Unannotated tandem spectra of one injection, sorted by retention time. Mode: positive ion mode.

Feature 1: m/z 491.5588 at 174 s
ions <- data.frame(mz = c(221.2544, 177.2053, 155.1814, 146.1713, 134.1599, 133.1564, 131.1390, 124.1464, 111.1318, 107.1276, 102.1219, 90.1118, 89.1072, 87.0907, 80.0977),
  intensity = c(4, 28, 14, 13, 6, 81, 4, 31, 7, 4, 35, 5, 100, 14, 30))

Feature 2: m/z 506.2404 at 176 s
ions <- data.frame(mz = c(221.2533, 177.2051, 168.1951, 164.1908, 155.1815, 146.1709, 134.1608, 133.1557, 131.1398, 124.1458, 111.1310, 102.1216, 90.1108, 89.1070, 87.0905, 80.0976),
  intensity = c(6, 28, 3, 3, 13, 13, 5, 85, 3, 26, 7, 31, 4, 100, 13, 26))

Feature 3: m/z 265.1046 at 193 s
ions <- data.frame(mz = c(265.1048, 242.0493, 231.0905, 201.1568, 194.0980, 193.0802, 189.1311, 184.0755, 183.0171, 173.1482, 166.0856, 164.0817, 120.0815, 119.0830, 81.0753),
  intensity = c(100, 8, 4, 6, 4, 3, 3, 5, 3, 4, 3, 5, 21, 9, 7))

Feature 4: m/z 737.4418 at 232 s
ions <- data.frame(mz = c(734.4815, 499.2336, 413.2592, 412.2551, 411.2514, 326.2550, 227.1983, 83.0524),
  intensity = c(4, 3, 6, 21, 100, 3, 3, 3))

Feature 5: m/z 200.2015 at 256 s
ions <- data.frame(mz = c(200.1995, 192.9293, 182.1604, 170.0730, 163.1462, 135.9435, 125.1353, 122.1001),
  intensity = c(100, 4, 8, 6, 3, 6, 7, 7))

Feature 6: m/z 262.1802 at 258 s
ions <- data.frame(mz = c(262.1792, 246.1759, 245.1715, 244.1691, 242.2429, 230.1456, 229.1464, 220.1351, 215.1219, 214.1208, 201.1117, 198.1978, 188.1061, 187.1004, 186.1255, 186.0902, 180.0758, 174.0909, 173.0838, 171.1061, 170.1014, 159.0782, 142.0813, 135.1184, 131.0784, 95.0490),
  intensity = c(100, 5, 12, 65, 2, 5, 52, 3, 4, 4, 5, 4, 7, 2, 5, 3, 2, 3, 7, 5, 3, 3, 3, 3, 4, 2))

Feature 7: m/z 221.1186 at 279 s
ions <- data.frame(mz = c(221.1163, 205.1117, 194.1185, 193.1253, 190.9987, 189.0726, 179.1073, 165.0514, 164.0823, 161.0994, 153.9818, 151.1091, 145.0685, 135.0955, 134.9924, 131.0514, 126.0510, 89.0630),
  intensity = c(100, 10, 13, 9, 9, 12, 24, 22, 14, 9, 13, 15, 8, 10, 10, 7, 9, 10))

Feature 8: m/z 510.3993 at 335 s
ions <- data.frame(mz = c(493.3787, 256.2362, 255.2314, 227.2004, 89.0608),
  intensity = c(4, 13, 100, 8, 4))

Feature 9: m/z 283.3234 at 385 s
ions <- data.frame(mz = c(283.3239, 266.0096, 264.3265, 264.2965, 263.2914, 252.1751, 247.2822, 246.2926, 245.2821, 201.1712, 190.2006, 154.1651, 149.1621, 147.1483, 141.1234, 140.1816, 137.1264, 136.1302, 135.1503, 128.1328, 123.1423, 120.1160, 97.1202, 95.1072, 91.0708, 85.1215, 83.1032, 81.0882),
  intensity = c(100, 2, 3, 2, 10, 2, 2, 5, 3, 2, 2, 3, 4, 3, 2, 2, 2, 2, 4, 2, 3, 2, 7, 8, 2, 3, 12, 5))

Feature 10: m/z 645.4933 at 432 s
ions <- data.frame(mz = c(645.4931, 643.4403, 343.3361, 227.2028),
  intensity = c(100, 98, 3, 3))

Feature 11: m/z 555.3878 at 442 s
ions <- data.frame(mz = c(555.3876, 553.4118, 535.4461, 509.3889, 311.2932, 227.2032),
  intensity = c(100, 2, 1, 1, 1, 1))

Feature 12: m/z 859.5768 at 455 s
ions <- data.frame(mz = c(859.5765, 857.6133, 856.6240, 855.6154, 660.4080, 659.3931, 634.3892, 633.3830, 605.3564, 575.3797, 501.3012, 443.3012, 433.2020, 363.1641, 307.2652, 256.2334, 255.2338, 229.2082, 228.2039, 227.2009, 199.1677, 149.1333, 131.0844, 121.1027, 119.0836, 117.0924, 87.0454, 81.0722),
  intensity = c(100, 3, 6, 7, 1, 1, 3, 10, 1, 1, 2, 1, 1, 1, 1, 1, 2, 2, 3, 19, 1, 1, 1, 1, 1, 1, 1, 1))

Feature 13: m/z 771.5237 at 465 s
ions <- data.frame(mz = c(771.5244, 769.5618, 768.5693, 767.5489, 574.3820, 573.3641, 571.3367, 547.3323, 546.3352, 545.3284, 517.3000, 469.3099, 457.2956, 413.2451, 363.1669, 311.2924, 255.2395, 228.2023, 227.2009, 199.1720, 171.1373, 156.1014, 119.0899, 117.0925, 116.0645, 97.0668, 87.0450, 79.0578),
  intensity = c(100, 4, 2, 2, 1, 2, 1, 3, 5, 24, 2, 1, 2, 1, 1, 4, 1, 2, 10, 2, 1, 2, 1, 3, 1, 1, 4, 1))

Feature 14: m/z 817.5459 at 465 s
ions <- data.frame(mz = c(817.5431, 815.5461, 814.6155, 453.4520, 384.3936, 284.2682, 283.2631, 256.2391, 255.2321, 227.2012, 215.1777, 189.1724, 184.0753, 175.1394, 171.1391, 163.1478, 135.1208, 133.1039, 123.1158, 121.1012, 109.1022, 107.0850, 95.0881),
  intensity = c(100, 38, 2, 5, 2, 3, 34, 2, 7, 58, 2, 2, 2, 2, 22, 2, 2, 2, 3, 2, 2, 2, 3))

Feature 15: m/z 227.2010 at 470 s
ions <- data.frame(mz = c(227.2012, 208.0947, 129.0927),
  intensity = c(100, 5, 5))

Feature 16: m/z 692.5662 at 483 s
ions <- data.frame(mz = c(692.5687, 367.3556, 311.2950, 283.2645, 255.2357, 228.2047, 227.2014, 199.1710, 172.1441, 171.1386),
  intensity = c(23, 13, 5, 10, 6, 16, 100, 5, 3, 11))

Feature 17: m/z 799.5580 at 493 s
ions <- data.frame(mz = c(799.5587, 797.6204, 797.5685, 796.6453, 795.6060, 641.4199, 602.3948, 601.4069, 583.3854, 574.3549, 573.3688, 571.3551, 546.3301, 545.3368, 517.2983, 469.3020, 457.2808, 363.1645, 337.2318, 319.1393, 309.2798, 256.2441, 255.2323, 228.2023, 227.2014, 199.1757, 121.1026, 117.0906),
  intensity = c(100, 3, 4, 3, 4, 1, 1, 2, 2, 5, 6, 2, 5, 10, 2, 2, 1, 2, 2, 2, 4, 2, 11, 4, 33, 2, 3, 4))

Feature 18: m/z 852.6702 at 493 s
ions <- data.frame(mz = c(852.6789, 312.2987, 311.2953, 284.2641, 283.2641, 256.2356, 255.2324, 228.2038, 227.2009, 199.1703, 172.1414, 171.1386),
  intensity = c(66, 14, 69, 4, 21, 12, 91, 15, 100, 19, 6, 67))

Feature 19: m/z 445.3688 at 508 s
ions <- data.frame(mz = c(445.3658, 443.3219, 429.3642, 428.3535, 427.3480, 417.3700, 307.2981, 289.2883, 283.2667, 217.2000, 205.1942, 189.1263, 179.0740, 177.0897, 165.0947, 165.0556, 163.0757, 159.0797, 147.0804, 139.0754, 137.0569, 114.1372, 111.1204, 109.0990, 95.0843, 85.1012, 83.0866, 79.0570),
  intensity = c(100, 24, 17, 20, 21, 21, 39, 23, 20, 18, 24, 17, 19, 26, 31, 27, 23, 26, 17, 50, 24, 19, 44, 25, 21, 46, 44, 31))

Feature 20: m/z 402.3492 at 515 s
ions <- data.frame(mz = c(402.3492, 400.3597, 178.0957, 177.0910, 163.0751, 162.0687, 150.0669, 149.0936, 149.0625, 138.0670, 137.0602, 136.0521, 123.0431, 121.0658, 79.0554),
  intensity = c(100, 3, 3, 36, 7, 2, 8, 3, 2, 10, 59, 20, 4, 4, 2))

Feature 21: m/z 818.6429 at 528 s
ions <- data.frame(mz = c(816.6156, 815.6119, 814.6089, 310.2820, 309.2785, 228.2041, 227.2005),
  intensity = c(12, 56, 100, 17, 78, 12, 93))

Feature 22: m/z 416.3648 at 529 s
ions <- data.frame(mz = c(416.3661, 205.1219, 191.1061, 177.0918, 164.0830, 152.0803, 151.0758, 150.0679, 145.1010, 123.0808, 122.0722, 107.0500, 95.0859),
  intensity = c(86, 4, 14, 8, 3, 11, 100, 11, 3, 11, 6, 4, 4))

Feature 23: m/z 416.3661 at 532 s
ions <- data.frame(mz = c(416.3667, 205.1234, 191.1072, 177.0926, 164.0844, 152.0812, 151.0759, 150.0676, 135.0803, 123.0813, 122.0737, 95.0859),
  intensity = c(100, 3, 13, 6, 3, 10, 89, 14, 3, 8, 5, 3))

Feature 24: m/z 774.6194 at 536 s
ions <- data.frame(mz = c(772.5936, 771.5889, 770.5856, 310.2831, 309.2800, 228.2050, 227.2016),
  intensity = c(5, 25, 36, 15, 86, 16, 100))

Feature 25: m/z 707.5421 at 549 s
ions <- data.frame(mz = c(707.5415, 705.6025, 704.6062, 704.4976, 703.5020, 507.3683, 425.2724, 410.3836, 311.2984, 283.2642, 255.2305, 228.2059, 227.2004),
  intensity = c(100, 1, 3, 1, 1, 1, 1, 1, 1, 2, 3, 2, 3))

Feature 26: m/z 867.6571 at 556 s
ions <- data.frame(mz = c(867.6566, 865.7208, 864.7177, 863.7047, 586.4041, 312.2981, 311.2950, 310.2850, 309.2791, 284.2674, 283.2645, 256.2372, 255.2332, 228.2022, 227.2021),
  intensity = c(100, 17, 32, 4, 1, 2, 12, 3, 3, 3, 11, 5, 16, 3, 15))

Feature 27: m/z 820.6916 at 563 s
ions <- data.frame(mz = c(820.6904, 819.0895, 818.6691, 818.3008, 817.7683, 817.5711, 816.7631, 816.4834, 582.5784, 541.3510, 539.1154, 398.3602, 312.2971, 311.2936, 310.2816, 309.2808, 291.2123, 283.2675, 282.2728, 265.2520, 256.2697, 256.2376, 255.2310, 247.2443, 228.2079, 227.2008, 174.0527, 143.8240),
  intensity = c(78, 4, 19, 4, 9, 9, 4, 3, 4, 4, 4, 4, 10, 12, 23, 51, 5, 20, 4, 3, 5, 24, 100, 7, 4, 28, 4, 4))

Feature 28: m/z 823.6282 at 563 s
ions <- data.frame(mz = c(823.6266, 821.6931, 820.6916, 820.5989, 819.6945, 818.0837, 802.6668, 744.6213, 735.1882, 708.1589, 664.6334, 629.4404, 560.7753, 541.3486, 465.3751, 335.2823, 313.3165, 312.3008, 311.2921, 309.2700, 284.2660, 283.2553, 263.1257, 255.2331, 227.2098, 158.1318, 98.0939, 95.0858),
  intensity = c(100, 12, 14, 1, 1, 1, 2, 1, 1, 2, 1, 1, 2, 1, 2, 2, 2, 1, 2, 2, 5, 2, 1, 6, 1, 1, 1, 1))

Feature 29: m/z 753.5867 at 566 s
ions <- data.frame(mz = c(753.5882, 751.4545, 751.4045, 745.5278, 708.7137, 678.5868, 664.4689, 607.3946, 553.4065, 497.3308, 416.3444, 339.2982, 309.2812, 302.2861, 288.1270, 284.7794, 256.2140, 255.2309),
  intensity = c(100, 1, 1, 1, 1, 1, 1, 1, 1, 1, 1, 1, 1, 2, 1, 1, 1, 1))

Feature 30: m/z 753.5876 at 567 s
ions <- data.frame(mz = c(753.5886, 655.0335, 525.3889, 283.2633, 255.2348, 228.2034, 227.1991),
  intensity = c(100, 1, 1, 1, 1, 1, 1))

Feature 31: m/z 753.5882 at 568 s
ions <- data.frame(mz = c(753.5876, 751.3939, 750.6396, 749.6313, 419.0911, 312.3001, 309.2768, 283.2651, 228.2081, 149.0971),
  intensity = c(100, 1, 1, 1, 1, 1, 1, 1, 1, 1))

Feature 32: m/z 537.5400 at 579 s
ions <- data.frame(mz = c(537.5389, 535.4595, 414.1732, 311.3067, 300.3151, 299.3047, 283.2829, 282.2812, 281.2972, 271.2699, 254.2515, 252.1508, 133.1045, 105.0709),
  intensity = c(48, 3, 3, 3, 12, 50, 13, 100, 36, 5, 4, 3, 5, 4))

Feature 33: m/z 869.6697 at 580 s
ions <- data.frame(mz = c(869.6700, 868.0784, 867.9850, 867.7433, 867.3374, 866.7195, 865.7244, 865.6757, 731.0281, 617.9355, 285.2740, 284.2649, 283.2627, 278.0326, 198.0901),
  intensity = c(100, 1, 1, 1, 1, 1, 4, 1, 1, 1, 1, 1, 4, 1, 1))

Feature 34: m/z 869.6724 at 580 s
ions <- data.frame(mz = c(869.6704, 866.7259, 865.7196, 613.4355, 312.2964, 284.2661, 283.2630),
  intensity = c(100, 2, 3, 1, 1, 1, 3))

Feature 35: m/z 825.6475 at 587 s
ions <- data.frame(mz = c(825.6451, 823.9328, 823.6906, 823.4399, 822.6591, 821.6924, 821.5371, 813.5358, 805.5302, 791.6136, 768.4708, 571.5947, 569.3955, 565.4195, 284.2643, 283.2600, 269.1276, 255.2295, 230.1924),
  intensity = c(100, 1, 1, 1, 1, 1, 1, 1, 1, 1, 1, 1, 2, 1, 3, 2, 1, 1, 1))

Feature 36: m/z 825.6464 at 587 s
ions <- data.frame(mz = c(825.6445, 823.6532, 822.6899, 821.6920, 765.9866, 647.6177, 569.3958, 462.3322, 458.7024, 284.2670, 283.2624, 255.2390, 117.0873),
  intensity = c(100, 1, 1, 1, 1, 1, 1, 1, 1, 2, 2, 1, 1))

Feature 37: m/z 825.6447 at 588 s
ions <- data.frame(mz = c(825.6456, 822.6710, 822.5336, 821.6952, 569.3956, 542.6809, 312.3032, 284.2632, 283.2665, 185.1329),
  intensity = c(100, 1, 1, 2, 1, 1, 1, 1, 3, 1))

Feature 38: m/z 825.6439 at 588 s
ions <- data.frame(mz = c(825.6429, 823.2303, 821.6717, 815.2606, 760.8551, 740.1522, 570.3889, 548.3720, 438.3502, 330.7326, 309.2825, 284.2657, 283.2649, 255.2346, 218.0845),
  intensity = c(100, 1, 1, 1, 1, 1, 1, 1, 1, 1, 1, 1, 3, 1, 1))

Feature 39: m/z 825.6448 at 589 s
ions <- data.frame(mz = c(825.6434, 823.5797, 821.6746, 810.1437, 797.8610, 795.6491, 724.5628, 570.4177, 569.3956, 309.2780, 285.2707, 284.2611, 283.3002, 283.2648, 203.0497, 87.0462),
  intensity = c(100, 1, 1, 1, 1, 1, 1, 1, 1, 1, 1, 2, 1, 4, 1, 1))

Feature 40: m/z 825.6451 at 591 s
ions <- data.frame(mz = c(825.6444, 823.1181, 821.6925, 817.9774, 813.1780, 811.6016, 782.6268, 765.6409, 753.0724, 724.3643, 713.5297, 695.0385, 645.8625, 641.5070, 570.3821, 569.4033, 453.3491, 427.2615, 314.1757, 284.2601, 283.2717),
  intensity = c(100, 1, 2, 1, 1, 1, 1, 1, 1, 1, 1, 1, 1, 1, 1, 3, 1, 1, 1, 2, 1))

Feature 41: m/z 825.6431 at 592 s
ions <- data.frame(mz = c(825.6440, 821.6763, 796.5224, 757.2382, 474.2506, 428.7637, 405.1472, 312.3107, 285.2734, 283.2651, 255.1956, 227.2026, 166.0613, 107.0870),
  intensity = c(100, 1, 1, 1, 1, 1, 1, 1, 1, 3, 1, 1, 1, 1))

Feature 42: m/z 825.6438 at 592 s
ions <- data.frame(mz = c(825.6434, 823.6456, 823.5797, 822.6791, 821.7070, 802.9206, 792.6326, 749.4330, 747.6271, 734.5540, 676.3956, 656.7005, 585.5895, 570.4168, 569.4115, 541.3851, 518.3665, 388.7603, 352.2630, 309.2784, 286.2714, 285.9507, 284.2697, 283.2644, 264.2696, 255.2308, 227.1877, 187.1480),
  intensity = c(100, 1, 1, 2, 2, 1, 1, 1, 1, 1, 1, 1, 1, 1, 2, 1, 1, 1, 2, 1, 1, 1, 3, 6, 1, 2, 1, 2))

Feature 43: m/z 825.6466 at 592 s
ions <- data.frame(mz = c(825.6431, 824.0424, 823.3165, 823.0444, 822.6741, 822.1121, 821.7000, 816.3376, 812.9402, 809.3143, 797.2792, 778.5182, 773.0110, 737.6010, 597.4445, 569.4099, 541.2252, 480.9281, 471.3109, 466.9235, 310.2809, 309.2763, 284.2688, 283.2610, 233.1779, 227.2039, 102.9789, 82.0664),
  intensity = c(100, 1, 1, 1, 1, 1, 3, 1, 1, 1, 1, 1, 1, 1, 1, 1, 1, 1, 1, 1, 1, 2, 1, 2, 1, 1, 2, 1))

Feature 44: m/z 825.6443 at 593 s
ions <- data.frame(mz = c(825.6410, 823.7794, 823.5512, 822.6669, 822.5269, 822.4795, 821.6794, 821.4792, 818.9133, 812.4365, 809.6824, 808.6767, 792.5547, 646.6420, 570.4087, 569.4068, 309.2840, 284.2655, 283.2660, 264.2814, 227.2053, 148.0612, 111.1143),
  intensity = c(100, 1, 1, 1, 1, 2, 2, 1, 1, 1, 1, 1, 1, 1, 1, 1, 1, 3, 4, 1, 2, 1, 1))

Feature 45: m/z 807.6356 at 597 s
ions <- data.frame(mz = c(807.6344, 805.7000, 805.5529, 804.7996, 804.6971, 803.6581, 803.4291, 760.5087, 563.4382, 551.4164, 526.3793, 446.1710, 440.2484, 420.2351, 313.3003, 311.2962, 310.2901, 310.2355, 309.2787, 286.2691, 284.2662, 283.2614, 282.9088, 266.2699, 265.2679, 256.2358, 255.2227, 135.8193),
  intensity = c(100, 18, 1, 1, 25, 1, 1, 1, 1, 1, 2, 1, 1, 1, 1, 2, 3, 1, 12, 1, 5, 25, 2, 1, 1, 1, 1, 1))

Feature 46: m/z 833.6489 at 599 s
ions <- data.frame(mz = c(833.6450, 831.7177, 831.4216, 830.7149, 797.3035, 777.4791, 651.4344, 624.4112, 551.4161, 312.3014, 311.2891, 310.2834, 309.2795, 297.2855, 283.2609, 214.1482, 156.1031, 137.1344, 89.0587),
  intensity = c(100, 2, 1, 4, 1, 1, 1, 1, 1, 1, 1, 3, 6, 1, 2, 1, 2, 1, 1))

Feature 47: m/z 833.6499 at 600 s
ions <- data.frame(mz = c(833.6489, 831.7251, 830.7159, 830.6047, 830.4605, 569.4006, 551.4008, 414.1522, 312.2934, 311.2989, 310.2810, 309.2782, 297.2782, 284.2614, 283.2671, 118.0929, 117.0903, 81.0331),
  intensity = c(100, 2, 3, 1, 1, 1, 1, 1, 1, 1, 1, 4, 1, 1, 1, 1, 1, 1))

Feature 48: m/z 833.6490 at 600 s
ions <- data.frame(mz = c(833.6494, 831.7140, 831.4711, 830.7189, 830.6033, 623.4155, 551.3962, 311.2950, 310.2841, 309.2775, 309.0673, 296.2971, 284.2595, 283.2656, 262.7900, 253.1299, 228.2106, 170.1216, 117.0896, 108.0888, 85.0647, 83.0388, 81.0333),
  intensity = c(100, 2, 1, 2, 1, 1, 1, 1, 2, 5, 1, 1, 1, 2, 1, 1, 1, 1, 1, 1, 1, 1, 1))

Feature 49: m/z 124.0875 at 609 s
ions <- data.frame(mz = c(124.0873, 123.2864, 123.1900, 123.0905),
  intensity = c(100, 1, 1, 13))

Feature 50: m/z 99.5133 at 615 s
ions <- data.frame(mz = c(98.0073, 97.0116, 96.0079, 92.9472, 89.0063, 88.0507, 88.0242, 87.9999, 74.9393),
  intensity = c(41, 100, 23, 9, 20, 11, 15, 23, 12))

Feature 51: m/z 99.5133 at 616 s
ions <- data.frame(mz = c(98.0094, 97.0107, 96.0116, 88.0055, 87.0060, 79.0013),
  intensity = c(8, 100, 9, 14, 3, 6))

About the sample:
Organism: Homo sapiens
Acquired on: maXis
Sample: method: maXis QTOF LC-MS
Dataset: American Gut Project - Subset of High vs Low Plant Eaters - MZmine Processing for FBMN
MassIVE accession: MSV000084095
